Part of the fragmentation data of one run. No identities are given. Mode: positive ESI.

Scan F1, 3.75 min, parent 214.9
53.8 3
55.8 9
57.8 7
70.7 48
71.7 4
72.7 81
73.7 7
84.6 3
86.6 4
116.3 100
117.3 4
127.3 3
200.9 4

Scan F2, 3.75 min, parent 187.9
63.7 29
65.7 35
68.7 25
77.6 16
79.1 18
84.6 15
86.6 45
91.5 33
92.5 34
102.4 14
104.4 15
115.3 16
117.3 25
118.2 18
118.3 36
129.1 8
130.2 16
140.2 10
145.1 15
146.0 16
159.1 14
169.0 47
171.0 100
184.9 15
187.9 77

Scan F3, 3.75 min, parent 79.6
46.8 3
47.8 11
48.8 3
49.8 5
61.7 4
61.8 12
63.7 4
64.7 100
77.6 13
79.6 35
79.6 4

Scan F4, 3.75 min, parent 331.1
93.5 4
103.4 21
120.3 100
121.3 6
149.1 3
166.0 49
167.0 4

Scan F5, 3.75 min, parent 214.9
55.8 7
70.7 31
72.7 88
84.6 4
86.6 6
116.3 100

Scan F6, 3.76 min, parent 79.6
47.8 13
49.8 13
51.8 5
53.8 3
59.7 4
61.2 5
61.7 6
61.7 4
61.8 10
64.7 100
77.6 11
79.6 4
79.6 33
79.6 5

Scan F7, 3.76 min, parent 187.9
63.7 23
70.7 16
72.7 11
86.6 33
90.5 12
91.5 14
101.4 12
104.4 12
106.4 11
109.4 11
115.3 13
116.3 25
117.1 6
118.3 54
121.2 12
125.2 10
126.2 14
130.2 13
135.1 10
143.1 7
156.1 8
159.1 17
169.0 25
171.0 100
187.9 8
187.9 19

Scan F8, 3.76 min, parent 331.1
79.6 3
93.5 5
103.4 16
107.4 3
120.3 100
121.3 10
166.0 48
167.0 4

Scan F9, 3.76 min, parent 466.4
56.8 15
61.8 24
70.7 14
72.7 34
82.6 12
84.6 36
85.6 9
86.6 16
88.5 10
102.4 28
104.4 26
120.3 16
127.3 52
140.2 11
162.0 12
166.0 16
167.0 10
175.0 100
176.0 11
181.9 10
194.9 10
202.9 42
216.9 12
240.9 18
244.8 68
245.8 18
262.8 16
332.1 12

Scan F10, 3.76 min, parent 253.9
70.7 17
98.5 5
125.3 6
167.1 5
194.0 10
194.9 100
195.9 10
236.9 3
253.9 41

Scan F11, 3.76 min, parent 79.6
46.8 9
47.8 15
48.8 6
49.8 6
49.8 7
50.8 16
51.8 6
51.8 10
60.7 11
61.2 7
61.7 10
64.7 100
68.7 6
76.6 8
77.6 8
79.6 7

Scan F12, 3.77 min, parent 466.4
56.8 15
61.8 19
61.8 12
69.7 15
72.7 94
73.7 23
74.7 28
82.6 38
84.6 64
88.5 13
102.4 13
104.4 36
116.3 21
127.3 90
134.2 26
162.0 13
171.0 12
174.0 11
175.0 100
187.0 11
202.9 46
217.9 11
244.8 97
244.8 13
246.9 20
247.9 11
260.8 20
262.8 20

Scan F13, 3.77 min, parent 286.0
55.8 13
57.8 9
68.7 6
70.7 4
70.7 100
71.7 15
72.7 37
75.6 5
84.6 10
85.5 6
86.6 11
109.4 6
112.4 5
112.4 6
120.3 8
133.2 5
136.2 11
138.1 5
140.2 4
169.0 5
171.0 7
178.9 5
184.9 5
187.0 57
188.0 11
213.9 5
214.1 4
221.9 5

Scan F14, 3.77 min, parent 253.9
70.7 16
98.5 5
125.3 5
167.1 6
194.0 8
194.9 100
195.9 9
253.9 36

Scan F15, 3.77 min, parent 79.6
47.8 12
49.8 3
49.8 3
61.8 13
63.7 9
64.7 100
65.7 5
77.6 9
79.6 4
79.6 28
79.6 5

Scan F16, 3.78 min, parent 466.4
56.8 36
61.8 50
70.7 30
72.7 41
74.7 39
82.6 19
84.6 41
102.4 31
104.4 25
120.3 19
127.3 95
134.2 42
136.2 14
148.1 22
166.0 14
175.0 100
181.0 14
187.9 13
202.9 41
216.9 25
222.9 16
226.8 14
240.9 18
244.8 78
245.8 22
251.8 20
260.8 21
262.8 24

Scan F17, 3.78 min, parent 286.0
55.8 20
56.8 17
70.7 100
72.7 47
84.6 11
86.6 10
90.5 10
102.4 10
103.4 12
106.4 10
110.4 11
112.4 21
113.1 4
113.4 11
137.1 5
141.1 7
147.1 4
147.1 8
153.0 10
170.1 10
183.4 11
187.0 89
188.0 16
194.7 12
196.8 5
201.4 12
222.9 8
237.8 4

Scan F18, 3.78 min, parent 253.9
70.7 13
98.5 4
125.3 4
167.1 5
194.0 7
194.9 100
195.9 9
253.9 36

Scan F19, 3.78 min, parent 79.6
47.8 9
49.8 3
51.8 5
61.8 8
62.8 4
63.7 5
64.7 100
77.6 10
79.6 25
79.6 4

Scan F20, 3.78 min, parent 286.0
55.8 7
70.7 100
72.7 21
84.6 3
85.6 4
86.6 7
93.5 4
98.4 5
110.4 5
112.4 8
116.3 5
126.2 11
129.3 12
134.2 5
136.2 9
142.1 7
182.9 6
187.0 63
188.0 5
197.0 6
226.7 4

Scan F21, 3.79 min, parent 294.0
57.8 7
82.6 5
84.6 21
87.6 6
91.5 6
99.4 7
101.5 6
103.4 13
104.4 5
105.4 5
115.3 5
120.3 100
121.3 7
130.2 21
131.2 6
133.2 6
147.1 28
152.1 9
165.1 7
169.1 3
173.0 4
178.0 4
210.9 4
241.8 4
246.8 4

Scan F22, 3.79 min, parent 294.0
70.7 5
82.6 5
84.6 9
84.6 10
85.6 6
86.6 6
93.5 7
94.5 5
101.5 9
103.4 12
112.4 10
120.3 100
121.3 14
129.3 6
130.2 59
131.2 9
147.1 43
148.1 6
165.0 4
166.0 5
179.0 4
200.9 4
207.9 4
247.9 6

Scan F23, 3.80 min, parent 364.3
70.7 20
93.5 3
103.4 16
110.4 16
120.3 100
121.3 4
149.1 4
156.1 11
166.0 49
167.0 4
181.0 8
198.9 18
208.9 4

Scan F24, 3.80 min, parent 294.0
70.7 5
72.7 6
77.6 6
83.6 6
84.6 22
94.5 6
102.4 6
103.4 23
111.4 5
112.4 5
120.3 100
121.3 6
121.3 8
129.2 5
129.3 10
130.2 55
131.2 5
136.1 5
147.1 30
152.1 6
156.1 6
157.1 5
165.1 5
168.0 5
186.0 5
208.9 5
214.9 8
276.8 5

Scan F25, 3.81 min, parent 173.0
71.7 5
73.6 7
77.6 7
84.6 5
85.5 13
86.5 11
102.4 7
103.4 5
104.4 4
115.4 7
116.3 8
117.3 10
118.3 7
132.2 5
133.1 9
144.1 8
156.0 6
173.0 7
173.0 100

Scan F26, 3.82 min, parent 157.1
56.7 21
61.7 18
65.7 13
69.7 15
70.7 17
73.6 27
73.6 100
73.6 16
73.7 11
81.6 11
82.5 11
89.5 25
89.5 32
95.5 13
117.3 14
130.2 15
134.1 17
143.2 7

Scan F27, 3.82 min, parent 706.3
68.7 19
70.7 53
72.7 14
83.6 20
84.6 42
101.5 71
110.4 15
125.3 14
129.2 15
138.2 13
146.2 55
155.1 13
174.0 33
202.9 13
216.9 18
221.8 13
228.9 15
239.8 16
256.9 31
284.9 16
338.1 15
356.3 35
457.3 25
485.7 100
486.7 14
584.4 31
592.5 13
687.8 13

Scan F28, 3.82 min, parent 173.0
91.5 15
99.5 8
105.4 5
105.4 14
106.4 7
106.4 15
113.3 8
126.8 8
129.2 7
129.2 6
132.2 9
133.1 7
143.1 10
144.1 14
145.1 5
157.1 5
173.0 100

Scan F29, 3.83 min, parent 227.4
56.8 6
57.8 5
69.7 9
70.7 100
72.7 4
82.6 11
84.6 11
85.6 5
86.6 32
98.5 8
110.3 4
119.2 5
120.3 9
130.3 5
134.1 5
134.2 6
136.2 4
139.1 5
143.2 4
162.0 4
216.9 3

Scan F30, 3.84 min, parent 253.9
70.7 15
98.5 6
125.3 6
167.1 7
194.0 9
194.9 100
195.9 10
236.9 3
253.9 39

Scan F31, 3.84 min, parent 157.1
47.8 16
61.7 35
63.7 16
67.7 15
72.7 13
73.6 100
79.6 13
79.6 24
80.6 17
83.6 31
85.6 13
89.5 18
100.5 18
107.3 41
117.2 95
117.3 14
139.1 13
139.1 14
157.0 12
157.1 15

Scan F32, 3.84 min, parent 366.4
56.8 6
69.7 6
70.7 36
72.7 19
79.6 6
83.6 8
84.6 8
93.5 11
103.4 9
104.4 8
110.4 100
111.4 8
120.3 42
121.3 36
136.2 6
156.1 28
157.1 8
166.0 8
166.0 19
167.0 11
171.0 8
183.0 6
206.9 6
228.9 19
233.9 16
234.9 9
250.9 9
330.2 8

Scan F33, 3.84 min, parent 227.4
69.7 24
70.7 100
70.7 6
83.6 4
84.6 6
84.6 43
86.6 68
91.0 6
98.5 5
114.4 6
117.3 4
121.2 8
126.3 11
131.2 8
134.2 4
138.2 6
138.2 4
147.2 17
149.1 5
163.0 6
166.9 5
166.9 6
171.0 8
192.9 6
197.9 5
207.9 8
208.9 5
224.9 5

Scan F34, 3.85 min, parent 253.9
70.7 11
98.5 5
125.3 6
167.1 5
194.0 8
194.9 100
195.9 9
253.9 42

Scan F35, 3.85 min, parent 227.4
69.7 12
70.7 100
72.7 5
77.6 3
82.6 7
84.6 12
86.6 14
98.5 4
99.4 4

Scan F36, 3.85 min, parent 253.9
70.7 11
98.5 6
125.3 4
167.1 5
194.0 7
194.9 100
195.9 9
236.9 4
253.9 34

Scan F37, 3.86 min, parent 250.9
69.7 5
81.6 19
82.6 15
83.6 26
85.5 3
85.6 5
86.6 21
93.5 5
110.4 100
111.4 7
120.3 5
121.3 3
136.2 4
138.2 4
160.5 3
166.0 17
178.0 18
190.0 7
198.7 3
205.9 5
222.9 11
233.9 8
250.9 24

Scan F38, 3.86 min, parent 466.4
56.8 35
61.8 16
72.7 5
74.7 7
74.7 12
82.6 16
84.6 38
102.4 19
104.4 12
108.4 5
127.3 78
128.3 5
130.2 8
134.2 29
136.2 6
149.1 6
155.1 5
162.0 10
175.0 100
188.9 9
191.9 8
202.9 26
232.8 9
244.8 38
251.8 35
260.8 21
262.8 12
262.9 5

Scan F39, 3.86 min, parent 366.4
55.8 11
56.8 12
70.7 56
71.7 10
73.6 6
83.6 10
84.6 8
93.5 18
93.5 6
94.5 7
109.4 7
110.4 100
120.3 33
121.3 20
125.3 11
150.1 6
156.1 31
157.1 6
166.0 14
166.0 22
167.0 15
182.0 13
183.0 11
199.9 11
208.9 6
228.9 43
234.9 10
250.9 8

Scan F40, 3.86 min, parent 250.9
56.8 6
66.7 3
70.7 7
81.6 4
82.6 7
83.6 17
84.6 4
86.6 21
93.5 10
95.5 8
110.4 100
111.4 4
121.3 5
166.0 12
178.0 20
179.0 4
190.0 4
203.8 6
205.9 3
222.9 13
250.9 47

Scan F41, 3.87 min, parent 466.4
56.8 19
61.8 27
70.7 10
72.7 7
74.7 13
82.6 12
84.6 43
88.5 8
102.4 35
103.4 7
104.4 12
120.3 12
127.3 95
134.2 32
162.0 36
175.0 100
185.9 7
187.9 7
191.9 13
198.9 10
202.9 39
216.9 8
226.8 10
232.8 14
244.8 76
251.8 37
252.8 11
262.8 11

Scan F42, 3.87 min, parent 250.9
56.8 4
57.8 3
70.7 6
82.6 11
83.6 19
84.6 4
86.6 21
93.5 14
94.5 4
104.5 4
110.4 100
111.4 6
120.3 3
122.3 7
134.2 3
138.2 9
140.1 3
166.0 31
178.0 20
195.9 3
216.7 4
216.9 3
220.8 4
222.9 16
223.9 5
250.9 64

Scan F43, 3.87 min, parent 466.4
56.8 15
61.8 22
72.7 10
74.6 6
74.7 8
82.6 17
84.6 37
102.4 11
104.4 25
110.4 8
121.3 6
127.3 48
134.2 30
136.2 6
162.0 9
166.0 6
175.0 100
176.0 8
187.9 11
202.9 14
216.9 10
226.8 8
232.8 13
244.8 65
251.8 32
260.8 21
262.8 22
394.6 6

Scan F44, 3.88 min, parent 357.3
70.7 100
72.7 12
82.6 6
84.6 10
84.6 20
86.6 20
120.3 6
126.3 5
128.2 6
130.2 14
130.3 5
136.2 5
147.1 29
183.0 39
184.0 7
189.0 7
193.9 5
210.9 14
224.9 7
225.9 5
228.9 8
243.8 5
243.9 6
246.8 6
297.9 7
354.3 5
357.3 5
357.4 7

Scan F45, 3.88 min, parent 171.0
45.9 17
50.8 31
65.7 29
70.7 48
78.6 36
79.6 31
85.5 37
91.5 77
103.4 100
104.4 58
105.4 61
106.4 31
117.3 30
120.3 25
122.3 25
130.2 44
131.2 27
134.2 15
141.1 10
143.1 17
144.1 88
144.2 14
155.1 14
156.1 20
168.0 9
171.0 46

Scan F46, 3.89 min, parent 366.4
56.8 11
70.7 15
72.7 21
74.7 8
77.6 6
83.6 27
93.5 16
103.4 13
104.4 9
110.4 100
110.4 8
112.4 9
120.3 15
121.3 17
135.2 7
155.1 7
156.1 10
157.1 6
166.0 10
166.0 15
167.0 18
181.0 6
198.9 10
199.9 7
206.9 13
228.9 30
234.9 15
252.9 7

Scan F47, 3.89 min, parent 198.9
56.8 8
68.7 5
70.7 89
71.7 6
74.7 4
84.6 6
97.5 10
125.3 22
126.3 3
153.1 100
154.1 10
157.0 4
181.0 37
182.0 5
198.9 24

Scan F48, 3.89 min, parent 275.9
53.8 11
54.8 10
55.8 11
57.8 12
69.7 17
70.7 12
81.6 17
84.6 14
84.6 35
85.5 11
86.6 12
96.4 10
97.5 19
98.5 16
110.4 12
126.3 26
138.2 100
139.2 12
144.1 51
145.1 6
145.2 8
147.1 10
147.1 8
160.0 8
180.8 8
180.9 8
185.9 16
194.0 6

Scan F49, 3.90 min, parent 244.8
45.9 5
64.7 5
70.7 16
74.6 6
77.6 13
79.6 5
82.6 5
84.6 9
87.6 12
93.5 7
103.4 35
104.4 5
120.3 100
121.3 13
122.2 6
125.3 11
141.2 11
149.1 4
153.1 4
166.0 46
181.0 19
182.0 4
187.0 6
191.8 6
209.9 4
211.9 3
224.9 5

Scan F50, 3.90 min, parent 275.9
55.8 5
56.8 10
60.8 7
70.7 5
80.6 6
83.6 7
84.6 15
84.6 6
96.5 11
98.5 19
99.5 6
109.4 5
118.3 5
126.3 27
129.3 5
138.2 100
138.2 5
144.1 48
167.0 5
168.0 17
169.0 5
173.0 11
185.9 5
198.8 5
231.9 4
247.8 4

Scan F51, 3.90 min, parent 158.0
55.8 34
56.8 12
61.7 22
70.7 13
72.7 24
73.6 100
79.6 16
79.6 13
81.6 13
83.6 13
89.5 16
91.5 18
103.4 13
106.4 13
115.3 16
130.2 22
139.1 7
145.1 11
149.0 14

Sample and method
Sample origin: Pseudomonas aeruginosa
Acquired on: timsTOF Pro
Extract: methanol
Method: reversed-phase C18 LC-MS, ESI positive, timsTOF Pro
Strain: isolate MHH16050
Material: bacterial cell pellet
Medium: LB medium
Time: grown to OD600 about 2
Title: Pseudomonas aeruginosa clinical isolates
